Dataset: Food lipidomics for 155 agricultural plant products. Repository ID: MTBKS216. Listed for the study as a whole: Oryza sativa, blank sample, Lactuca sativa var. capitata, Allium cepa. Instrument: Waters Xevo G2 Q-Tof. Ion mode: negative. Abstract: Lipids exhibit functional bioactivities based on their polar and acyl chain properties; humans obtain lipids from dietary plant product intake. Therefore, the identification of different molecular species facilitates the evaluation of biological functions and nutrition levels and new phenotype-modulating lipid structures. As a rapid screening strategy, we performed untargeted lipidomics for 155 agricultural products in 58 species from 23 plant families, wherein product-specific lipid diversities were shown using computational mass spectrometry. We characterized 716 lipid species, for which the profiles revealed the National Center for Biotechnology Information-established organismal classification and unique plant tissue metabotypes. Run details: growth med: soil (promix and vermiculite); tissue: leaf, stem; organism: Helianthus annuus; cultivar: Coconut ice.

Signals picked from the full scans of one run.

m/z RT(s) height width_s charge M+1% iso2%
858.658 367 4.9e2 1 - - -
871.662 367 4.4e2 3 - - -
136.049 367 2.8e2 3 - - -
1057.760 367 2.5e2 1 - - -
759.639 367 1.8e2 5 - - -
732.626 367 1.7e2 2 - - -
702.619 367 5.6e2 5 1 34 -
142.878 367 3.0e2 6 - - -
197.810 367 3.6e2 3 - - -
694.461 368 4.5e2 3 - - -
742.648 368 3.7e2 4 - - -
691.426 368 2.7e2 7 - - -
322.719 368 2.7e2 3 - - -
915.704 368 2.3e2 2 - - -
884.675 368 2.1e2 3 - - -
137.038 368 2.1e2 1 - - -
937.537 368 5.8e2 13 - - -
669.448 368 5.0e2 7 - - -
195.809 368 1.5e2 3 - - -
713.642 368 4.3e2 4 - - -
876.645 368 4.1e2 3 - - -
134.034 368 1.7e2 2 - - -
898.672 369 2.2e2 2 - - -
1006.730 369 1.5e2 3 - - -
851.638 370 5.7e2 7 - - -
900.666 370 4.5e2 2 - - -
741.630 370 4.0e2 5 - - -
877.661 370 2.7e2 6 - - -
563.505 370 2.2e2 3 - - -
806.618 371 5.0e2 6 - - -
747.625 371 4.5e2 4 - - -
741.642 371 4.4e2 6 - - -
838.619 371 4.3e2 4 - - -
714.614 371 4.2e2 3 - - -
678.634 371 3.8e2 3 - - -
791.418 371 2.1e2 4 - - -
876.655 372 5.9e2 6 - - -
807.606 372 5.7e2 4 - - -
773.649 372 2.8e2 4 - - -
886.640 372 1.7e2 3 - - -
